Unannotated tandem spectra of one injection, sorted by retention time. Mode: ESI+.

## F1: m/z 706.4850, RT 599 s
{"ions": [[97.0654, 4], [99.0785, 6], [157.1231, 5], [176.0656, 5], [244.1574, 5], [267.1761, 6], [273.1849, 6], [409.2619, 5], [453.3585, 5], [497.3309, 9], [553.3583, 5], [703.3405, 5], [703.5059, 28], [704.0053, 17], [704.1694, 10], [704.5134, 10], [704.6793, 5], [706.4853, 100]]}

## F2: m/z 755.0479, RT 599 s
{"ions": [[131.0692, 12], [312.1452, 15], [328.2574, 16], [373.1645, 12], [439.1744, 15], [443.3466, 12], [551.9781, 19], [613.4254, 17], [686.8277, 19], [696.8009, 18], [701.9100, 13], [706.8253, 13], [751.5440, 18], [752.0928, 13], [752.5513, 14], [752.8557, 13], [753.0594, 13], [755.0480, 100]]}

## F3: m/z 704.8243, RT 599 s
{"ions": [[101.0930, 65], [119.0864, 67], [132.9871, 58], [173.0831, 54], [186.1258, 58], [203.0625, 79], [217.1062, 65], [272.1354, 62], [305.2095, 100], [447.3057, 77], [503.2463, 58], [663.2382, 60], [667.2971, 73], [692.5030, 63], [701.3194, 56], [701.4798, 65], [701.5961, 98], [701.8168, 71]]}

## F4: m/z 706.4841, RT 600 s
{"ions": [[121.0616, 3], [146.0466, 5], [251.1224, 3], [267.1695, 5], [297.1378, 3], [438.7935, 4], [458.7903, 4], [469.1949, 3], [611.3917, 6], [639.7446, 3], [667.8223, 4], [681.4952, 5], [692.7056, 4], [703.5154, 9], [704.0141, 12], [704.5114, 14], [704.8084, 4], [706.4863, 100]]}

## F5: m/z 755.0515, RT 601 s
{"ions": [[113.1351, 12], [131.0705, 8], [196.0714, 8], [209.0767, 7], [265.9875, 8], [285.2756, 9], [364.7903, 10], [365.1600, 7], [401.1414, 7], [561.8618, 8], [592.9297, 8], [604.8862, 8], [622.0291, 7], [737.5341, 12], [738.0197, 10], [746.4891, 8], [753.4858, 10], [755.0508, 100]]}

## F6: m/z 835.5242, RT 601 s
{"ions": [[173.0771, 100], [228.8141, 10], [253.1845, 9], [259.0702, 8], [284.1392, 10], [306.8735, 12], [353.1766, 10], [364.2607, 13], [437.2814, 9], [554.4021, 11], [664.9955, 8], [670.5461, 12], [726.5306, 10], [759.4802, 10], [766.2295, 15], [831.6529, 15], [831.9619, 12], [835.5262, 22]]}

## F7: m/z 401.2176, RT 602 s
{"ions": [[115.9614, 5], [117.9601, 6], [119.9476, 4], [135.9747, 5], [159.9733, 4], [162.9091, 4], [180.9658, 5], [191.1414, 4], [197.0746, 4], [208.0348, 5], [253.1008, 5], [278.0889, 6], [341.1187, 4], [352.6800, 5], [368.0035, 5], [389.7134, 5], [399.1743, 4], [399.3114, 100]]}

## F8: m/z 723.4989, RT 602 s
{"ions": [[190.9036, 3], [219.0527, 3], [327.0851, 3], [336.2606, 3], [439.1974, 7], [495.2648, 7], [551.3508, 7], [552.3436, 3], [607.3897, 15], [607.4323, 4], [663.4605, 9], [685.3557, 3], [685.4399, 100], [686.4429, 32], [687.4401, 5], [721.5051, 3], [721.8187, 3], [723.5080, 3]]}

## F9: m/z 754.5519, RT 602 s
{"ions": [[133.0842, 5], [176.9667, 4], [197.1172, 5], [206.1501, 4], [233.0326, 4], [246.0159, 5], [343.3193, 4], [354.1478, 4], [375.2348, 5], [502.9962, 7], [512.3409, 6], [565.3667, 5], [663.4434, 4], [664.4572, 7], [685.4655, 9], [750.8403, 14], [752.5266, 7], [754.5477, 100]]}

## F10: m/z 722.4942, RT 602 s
{"ions": [[299.7472, 3], [327.0835, 9], [383.1294, 4], [439.2062, 12], [440.2035, 3], [495.2657, 9], [496.2614, 6], [551.3282, 20], [552.3277, 10], [607.3913, 9], [663.4556, 25], [664.4539, 16], [665.4778, 2], [666.4582, 3], [685.4364, 100], [686.4428, 26], [690.4677, 3], [720.4904, 4]]}

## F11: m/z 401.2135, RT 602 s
{"ions": [[101.0597, 5], [117.9611, 8], [148.9619, 6], [183.9473, 4], [194.0885, 5], [209.0693, 10], [212.9130, 7], [264.0436, 5], [291.0878, 4], [315.1882, 6], [342.0167, 4], [352.6875, 22], [353.6769, 7], [368.0000, 6], [389.7140, 10], [399.2573, 8], [399.3077, 100], [399.3561, 6]]}

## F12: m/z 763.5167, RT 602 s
{"ions": [[98.0635, 8], [101.0714, 100], [137.1098, 9], [164.9252, 6], [223.1658, 7], [336.7149, 10], [355.2775, 7], [394.2639, 7], [542.0119, 8], [663.4459, 15], [703.2581, 7], [706.1479, 32], [706.5010, 17], [706.8190, 9], [707.1590, 12], [760.5815, 8], [761.5579, 12], [761.5962, 12]]}

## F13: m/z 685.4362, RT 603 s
{"ions": [[685.3094, 1], [685.4350, 100]]}

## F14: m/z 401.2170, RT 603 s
{"ions": [[95.0103, 7], [168.9748, 9], [190.8971, 9], [222.0234, 6], [278.0769, 8], [288.0532, 7], [347.1345, 7], [352.6821, 99], [353.1838, 22], [353.6800, 22], [354.1810, 17], [354.6769, 21], [360.1975, 7], [378.9982, 6], [389.7052, 12], [390.6719, 7], [390.7324, 6], [399.3083, 100]]}

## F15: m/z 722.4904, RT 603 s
{"ions": [[327.0786, 6], [383.1408, 4], [384.1367, 2], [439.2022, 11], [440.2046, 4], [495.2671, 17], [496.2684, 7], [551.3266, 11], [552.3368, 7], [607.3958, 9], [608.4009, 5], [663.4523, 33], [664.4644, 16], [685.4354, 100], [686.4369, 26]]}

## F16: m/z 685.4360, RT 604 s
{"ions": [[685.3244, 1], [685.4360, 100]]}

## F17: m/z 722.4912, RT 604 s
{"ions": [[327.0740, 4], [383.1417, 8], [439.2054, 12], [440.2000, 2], [495.2664, 16], [496.2742, 6], [551.3276, 17], [552.3369, 6], [607.3896, 12], [608.3940, 8], [663.4553, 30], [664.4611, 10], [665.4535, 2], [685.4345, 100], [686.4424, 39]]}

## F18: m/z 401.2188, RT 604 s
{"ions": [[115.9630, 12], [117.9585, 8], [135.9681, 6], [172.0855, 7], [212.9139, 6], [246.1340, 7], [262.0508, 18], [278.0827, 14], [325.6585, 5], [352.6793, 23], [353.6806, 16], [354.1733, 13], [354.2444, 5], [355.1784, 6], [360.1876, 13], [360.7216, 6], [389.2158, 6], [399.3088, 100]]}

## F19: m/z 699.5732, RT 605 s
{"ions": [[117.0906, 15], [151.0329, 9], [157.1226, 9], [217.1040, 9], [243.8226, 8], [247.8284, 17], [267.1774, 8], [273.1868, 10], [329.2061, 9], [371.2493, 13], [467.3464, 10], [576.3675, 9], [661.4435, 10], [697.4525, 9], [697.4906, 18], [697.5497, 10], [698.0063, 14], [699.5788, 100]]}

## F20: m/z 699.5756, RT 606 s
{"ions": [[103.0090, 5], [123.1192, 4], [233.1747, 8], [248.1519, 5], [273.1775, 6], [325.1600, 8], [384.2555, 6], [396.0012, 5], [467.8034, 5], [554.3784, 8], [589.4168, 5], [656.0098, 5], [661.5281, 5], [697.0043, 8], [697.4404, 5], [697.5071, 5], [697.5599, 5], [699.5713, 100]]}

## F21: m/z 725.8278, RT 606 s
{"ions": [[307.1162, 3], [327.0810, 5], [383.1477, 3], [439.1988, 3], [495.2594, 4], [551.3268, 7], [552.3317, 4], [607.3867, 5], [608.3969, 3], [640.4271, 3], [663.4515, 8], [667.5004, 3], [685.4362, 100], [686.4421, 46], [687.4427, 8], [706.2589, 3], [723.4821, 6], [725.8252, 8]]}

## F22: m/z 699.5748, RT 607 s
{"ions": [[131.0709, 6], [175.1346, 5], [186.1234, 9], [224.1665, 5], [248.1656, 9], [448.2932, 5], [487.3804, 6], [611.4207, 7], [612.4125, 5], [626.3233, 5], [670.9539, 6], [680.4902, 6], [695.9416, 6], [696.5018, 8], [696.9758, 8], [697.1403, 5], [698.0489, 7], [699.5759, 100]]}

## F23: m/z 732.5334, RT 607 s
{"ions": [[114.0658, 9], [162.0145, 7], [185.1338, 6], [190.9046, 8], [237.1067, 6], [370.9680, 9], [378.2311, 7], [380.9906, 7], [395.3794, 8], [439.1755, 6], [489.8347, 6], [590.0706, 9], [636.2905, 10], [641.4374, 8], [668.9281, 6], [730.0603, 10], [730.1506, 6], [732.5331, 100]]}

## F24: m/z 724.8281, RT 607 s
{"ions": [[117.0899, 8], [327.0794, 4], [341.2136, 4], [399.7751, 5], [439.2112, 7], [551.3229, 6], [582.8864, 4], [608.4003, 4], [663.3806, 4], [663.4448, 12], [664.4664, 4], [685.4391, 100], [686.4407, 45], [687.4548, 6], [721.5129, 5], [722.3978, 4], [723.0306, 4], [724.8288, 25]]}

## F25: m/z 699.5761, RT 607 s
{"ions": [[99.0765, 4], [123.0374, 4], [175.1390, 5], [195.1447, 4], [228.8192, 4], [247.8263, 6], [302.2076, 3], [307.1442, 4], [405.2302, 3], [410.3028, 5], [495.3122, 4], [554.3621, 4], [583.3892, 5], [660.6710, 4], [678.6650, 6], [696.4793, 9], [698.0054, 4], [699.5746, 100]]}

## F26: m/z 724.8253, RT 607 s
{"ions": [[81.0309, 4], [277.7295, 7], [283.0640, 5], [301.1921, 4], [309.1342, 4], [327.0835, 5], [375.3328, 6], [439.2027, 4], [495.2647, 5], [496.2043, 4], [551.3275, 9], [591.3537, 4], [607.4039, 4], [663.4520, 5], [685.4343, 100], [686.4440, 37], [723.0573, 5], [724.8266, 36]]}

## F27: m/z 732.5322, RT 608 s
{"ions": [[107.9682, 11], [233.1767, 13], [267.1280, 22], [280.2991, 11], [300.2966, 15], [305.8777, 13], [369.1933, 12], [382.8970, 13], [394.2573, 12], [402.2112, 11], [459.3943, 12], [495.2581, 11], [569.0300, 13], [599.5333, 11], [688.4253, 12], [727.5251, 14], [730.1940, 12], [732.5370, 100]]}

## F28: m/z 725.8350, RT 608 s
{"ions": [[267.1764, 11], [277.2270, 6], [297.1862, 7], [406.1266, 6], [447.2912, 10], [591.3853, 6], [663.4480, 6], [685.4333, 100], [686.4412, 66], [687.4487, 16], [715.4761, 6], [722.1550, 10], [722.5086, 8], [722.6056, 7], [723.4928, 9], [723.5734, 6], [723.8401, 8], [725.8257, 30]]}

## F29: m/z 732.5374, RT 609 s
{"ions": [[132.9856, 6], [139.1165, 11], [197.0905, 6], [205.0370, 6], [219.0661, 8], [309.0895, 8], [357.0308, 6], [385.2080, 6], [424.9872, 6], [605.8945, 6], [613.4241, 9], [688.4449, 19], [711.3345, 8], [729.5215, 7], [730.1527, 8], [730.4095, 8], [730.4556, 6], [732.5344, 100]]}

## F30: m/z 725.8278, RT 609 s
{"ions": [[81.0294, 5], [227.8062, 5], [228.1438, 6], [244.1667, 8], [495.2594, 6], [663.4481, 10], [664.4564, 7], [685.4341, 100], [686.4415, 40], [687.3671, 8], [687.4349, 13], [719.8748, 7], [722.8255, 6], [723.5608, 5], [723.6763, 6], [723.8583, 7], [723.9857, 6], [725.8298, 81]]}

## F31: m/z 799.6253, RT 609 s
{"ions": [[142.0827, 8], [195.1035, 7], [241.1125, 11], [261.1126, 7], [322.7477, 12], [379.2317, 7], [418.9080, 7], [485.2832, 7], [580.7247, 8], [630.5439, 9], [723.4822, 7], [740.5135, 9], [766.5511, 11], [796.0852, 13], [796.7869, 14], [797.5538, 24], [798.0698, 14], [799.6274, 100]]}

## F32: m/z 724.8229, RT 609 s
{"ions": [[85.1002, 8], [93.0712, 8], [186.1236, 9], [243.0527, 7], [291.2659, 7], [301.2044, 7], [393.1961, 7], [408.2501, 7], [447.2957, 8], [495.2980, 8], [631.6476, 9], [663.4432, 12], [685.4395, 100], [686.4462, 49], [687.4460, 20], [718.8425, 10], [721.4974, 8], [724.8219, 27]]}

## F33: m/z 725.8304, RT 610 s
{"ions": [[101.0711, 10], [166.1351, 7], [185.1102, 12], [225.8864, 9], [286.1869, 7], [463.2662, 7], [551.3142, 8], [566.0758, 8], [648.7756, 7], [663.4602, 8], [685.4351, 100], [686.4415, 26], [687.4391, 15], [720.1852, 7], [723.2377, 13], [723.4929, 11], [724.1967, 7], [725.8289, 77]]}

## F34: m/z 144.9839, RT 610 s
{"ions": [[103.9534, 3], [121.9654, 100], [123.9631, 6], [131.9620, 42], [132.9641, 4], [133.9608, 4], [144.9812, 41]]}

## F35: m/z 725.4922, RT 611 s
{"ions": [[81.0295, 8], [117.0906, 7], [159.1196, 9], [373.7493, 9], [383.1472, 12], [411.3156, 8], [484.3538, 9], [663.4348, 8], [666.4995, 8], [670.6031, 10], [685.4365, 91], [686.4377, 43], [687.4247, 11], [700.9592, 8], [723.3005, 8], [723.4095, 9], [723.9233, 16], [725.4963, 100]]}

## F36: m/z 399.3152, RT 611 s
{"ions": [[115.9629, 100], [117.9580, 41], [134.9695, 31], [143.0120, 28], [148.9606, 68], [158.9536, 24], [166.9706, 38], [271.1232, 29], [296.9742, 29], [311.1201, 24], [335.0672, 28], [351.2187, 27], [358.9969, 28], [367.9970, 29], [373.1988, 35], [377.9956, 32], [387.0092, 65], [397.3341, 26]]}

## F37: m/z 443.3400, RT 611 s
{"ions": [[123.0396, 47], [125.0183, 32], [126.8956, 44], [134.0324, 29], [190.9728, 29], [203.0270, 29], [217.1057, 71], [235.1210, 26], [253.1394, 26], [304.0110, 27], [311.1524, 29], [355.2729, 32], [383.2046, 26], [441.1697, 51], [441.2113, 36], [441.2310, 38], [441.3156, 100], [441.3510, 68]]}

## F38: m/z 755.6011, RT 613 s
{"ions": [[96.0516, 6], [175.1354, 9], [249.1553, 8], [251.1231, 9], [253.8187, 8], [267.1259, 7], [283.2603, 6], [387.9343, 9], [403.1907, 6], [417.2063, 6], [457.2054, 6], [697.7981, 6], [701.1251, 8], [709.9689, 9], [723.0434, 6], [753.0645, 7], [753.5406, 6], [755.6052, 100]]}

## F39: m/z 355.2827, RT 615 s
{"ions": [[103.0732, 5], [117.0936, 5], [143.9561, 4], [196.0728, 3], [209.0700, 4], [231.0601, 4], [237.0344, 3], [239.1416, 3], [256.1085, 3], [279.1511, 3], [293.1244, 4], [314.1877, 6], [315.9340, 3], [317.1331, 3], [332.8734, 3], [353.1780, 10], [353.2234, 5], [355.2827, 100]]}

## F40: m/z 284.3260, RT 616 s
{"ions": [[118.9702, 8], [192.8723, 12], [209.0746, 8], [210.8835, 11], [230.8748, 11], [231.9034, 8], [233.8997, 13], [234.8979, 9], [235.8787, 8], [238.0961, 11], [238.8763, 9], [241.0945, 11], [243.8849, 38], [249.1452, 8], [261.8949, 35], [263.8888, 18], [279.8997, 14], [284.3292, 100]]}

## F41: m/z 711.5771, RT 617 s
{"ions": [[108.0818, 9], [137.1107, 10], [157.1210, 8], [233.9925, 6], [318.2267, 7], [331.2461, 6], [345.2596, 6], [355.1102, 9], [368.2891, 7], [641.5297, 7], [651.0383, 9], [703.4567, 7], [707.9856, 6], [708.4984, 11], [709.0247, 8], [709.3865, 6], [709.5059, 6], [711.5727, 100]]}

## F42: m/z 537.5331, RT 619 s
{"ions": [[87.9770, 9], [127.0730, 8], [224.0758, 9], [230.1096, 8], [267.1340, 9], [267.1951, 10], [281.2951, 11], [282.2796, 100], [283.2823, 21], [284.2632, 9], [289.7865, 18], [299.3071, 22], [328.8936, 11], [329.0112, 9], [412.8598, 10], [451.7979, 11], [489.8125, 18], [537.5398, 71]]}

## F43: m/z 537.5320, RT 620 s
{"ions": [[162.9036, 3], [181.0787, 3], [219.0977, 3], [245.0686, 5], [254.2462, 5], [255.1023, 5], [262.0411, 3], [281.2918, 13], [282.2774, 100], [283.2799, 27], [284.2835, 4], [299.3067, 7], [300.2994, 3], [305.0903, 3], [327.3396, 5], [363.8000, 4], [373.2240, 4], [537.5333, 52]]}

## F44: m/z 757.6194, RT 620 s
{"ions": [[132.9800, 8], [217.1121, 9], [217.1418, 10], [252.1221, 8], [253.1154, 11], [274.9666, 11], [284.1172, 8], [383.1857, 8], [400.9892, 8], [520.8962, 9], [680.0016, 9], [702.4289, 10], [746.1759, 9], [753.7012, 9], [754.5362, 19], [755.0541, 20], [755.5533, 16], [757.6142, 100]]}

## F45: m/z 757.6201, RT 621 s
{"ions": [[89.0567, 4], [117.0907, 5], [175.1342, 4], [263.0714, 4], [323.1333, 5], [325.0708, 4], [410.9914, 5], [467.7930, 5], [471.3062, 4], [511.0186, 4], [715.4692, 4], [726.5230, 4], [735.5903, 4], [753.6050, 5], [754.5126, 7], [755.0436, 5], [755.5236, 6], [757.6146, 100]]}

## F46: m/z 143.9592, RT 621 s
{"ions": [[117.9808, 5], [121.9445, 3], [121.9654, 100], [131.9618, 27]]}

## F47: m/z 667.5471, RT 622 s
{"ions": [[123.0414, 9], [185.0217, 8], [197.0829, 8], [227.0442, 9], [311.3008, 10], [329.1627, 11], [384.1491, 10], [389.2652, 8], [432.1970, 10], [446.2267, 10], [577.0013, 8], [620.9462, 11], [640.7675, 9], [651.5046, 8], [665.3821, 9], [665.4678, 14], [665.9796, 12], [667.5481, 100]]}

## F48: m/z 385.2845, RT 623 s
{"ions": [[81.0706, 7], [115.0757, 11], [119.9523, 6], [167.1082, 10], [171.0604, 6], [173.0760, 8], [195.1060, 7], [197.0772, 6], [216.9939, 6], [219.0623, 6], [239.0883, 7], [311.1386, 7], [324.3362, 5], [370.9566, 5], [383.1920, 7], [383.2836, 14], [383.3221, 7], [385.2890, 100]]}

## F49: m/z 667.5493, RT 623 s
{"ions": [[115.0726, 4], [129.9860, 4], [131.0473, 3], [131.0737, 5], [156.9450, 5], [163.1074, 4], [195.1461, 4], [217.1033, 6], [223.0959, 3], [271.1094, 4], [318.8790, 4], [391.1503, 4], [407.1764, 4], [585.5698, 3], [663.8043, 4], [665.3224, 7], [665.9874, 6], [667.5502, 100]]}

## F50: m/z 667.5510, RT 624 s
{"ions": [[104.9898, 5], [137.9657, 5], [184.9069, 5], [190.9015, 4], [327.1430, 5], [327.1704, 6], [334.9908, 5], [336.9947, 7], [351.1790, 7], [373.1309, 5], [633.2480, 6], [650.9377, 6], [664.3394, 5], [664.6371, 5], [664.7869, 8], [665.2482, 8], [665.4597, 17], [667.5442, 100]]}

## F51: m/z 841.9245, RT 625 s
{"ions": [[117.0860, 11], [123.0440, 10], [287.1877, 10], [323.2243, 10], [331.2205, 10], [339.1430, 10], [395.0228, 10], [596.9738, 10], [641.4352, 15], [795.1367, 11], [836.7566, 10], [838.0732, 11], [838.5688, 14], [839.5659, 14], [839.6135, 14], [840.0872, 28], [840.3152, 31], [841.9139, 100]]}

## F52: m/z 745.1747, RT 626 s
{"ions": [[87.0395, 20], [125.0255, 13], [208.9965, 14], [217.0574, 13], [238.0332, 13], [253.1433, 17], [256.1615, 13], [351.1866, 13], [491.8308, 16], [585.4990, 13], [652.4630, 13], [653.9361, 18], [699.2427, 15], [741.7615, 18], [742.3500, 15], [742.5263, 20], [742.5911, 16], [745.1699, 100]]}

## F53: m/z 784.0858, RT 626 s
{"ions": [[513.3478, 12], [526.3409, 13], [539.2229, 21], [560.4263, 12], [561.3576, 12], [564.3637, 12], [707.7916, 13], [723.1434, 13], [735.9182, 21], [739.7484, 12], [778.3037, 17], [779.9583, 14], [781.2944, 14], [781.5395, 19], [781.5974, 14], [782.0384, 50], [782.2855, 94], [782.5389, 100]]}

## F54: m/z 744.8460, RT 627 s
{"ions": [[127.0727, 6], [227.0610, 6], [267.1730, 9], [272.1821, 8], [383.2727, 6], [411.9344, 6], [504.3219, 5], [670.4896, 5], [700.9768, 8], [721.8792, 6], [723.6878, 7], [724.9980, 5], [736.4557, 7], [741.1683, 6], [741.5222, 7], [741.6268, 5], [743.1917, 5], [744.8432, 100]]}

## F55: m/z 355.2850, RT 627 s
{"ions": [[109.1014, 4], [173.0810, 7], [207.9646, 4], [217.1090, 7], [231.0339, 4], [236.0590, 4], [241.1124, 7], [268.0993, 5], [281.0539, 4], [295.1245, 5], [296.1198, 4], [311.1664, 5], [313.7150, 4], [327.1848, 6], [332.8672, 4], [353.1398, 12], [353.2285, 7], [355.2812, 100]]}

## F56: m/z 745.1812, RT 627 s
{"ions": [[166.1187, 4], [186.1204, 4], [285.8471, 4], [305.8727, 7], [415.3449, 5], [496.8920, 6], [516.8382, 4], [651.4850, 5], [719.1664, 4], [726.8371, 5], [733.5001, 4], [740.6453, 4], [741.5179, 6], [742.1923, 5], [742.5203, 7], [743.1973, 5], [743.4993, 9], [745.1758, 100]]}

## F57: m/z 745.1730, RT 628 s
{"ions": [[213.0996, 5], [237.1543, 6], [244.1657, 5], [319.1267, 5], [366.8358, 5], [372.2364, 5], [496.8290, 5], [579.2833, 6], [638.9633, 5], [669.9664, 5], [699.8276, 6], [741.5049, 8], [742.0333, 5], [742.4885, 5], [742.5336, 7], [742.8409, 5], [743.4908, 7], [745.1782, 100]]}

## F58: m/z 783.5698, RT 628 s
{"ions": [[117.1014, 8], [244.1662, 8], [291.1819, 7], [322.9976, 7], [342.9437, 8], [351.9815, 9], [365.9971, 7], [453.9658, 11], [525.8524, 7], [701.9550, 10], [704.8116, 11], [724.1623, 7], [750.5446, 9], [758.0318, 10], [781.5410, 9], [781.7437, 9], [782.0449, 43], [783.5680, 100]]}

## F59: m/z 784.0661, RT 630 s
{"ions": [[80.9512, 9], [99.0670, 8], [384.9318, 12], [419.9276, 10], [435.9425, 9], [577.6129, 8], [584.3801, 9], [610.3730, 8], [613.2804, 8], [663.4498, 8], [781.0993, 17], [781.5270, 14], [782.0309, 19], [782.0695, 15], [782.2956, 48], [782.4374, 9], [782.5363, 15], [784.0737, 100]]}

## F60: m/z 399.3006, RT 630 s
{"ions": [[74.9402, 57], [107.9656, 36], [115.9628, 52], [117.9586, 80], [123.0418, 100], [143.0159, 38], [206.9653, 39], [209.0746, 44], [229.9943, 38], [238.1161, 57], [254.9291, 44], [337.9636, 36], [342.8356, 44], [377.9991, 89], [395.9799, 41], [397.1817, 72], [397.2903, 85], [397.3286, 38]]}
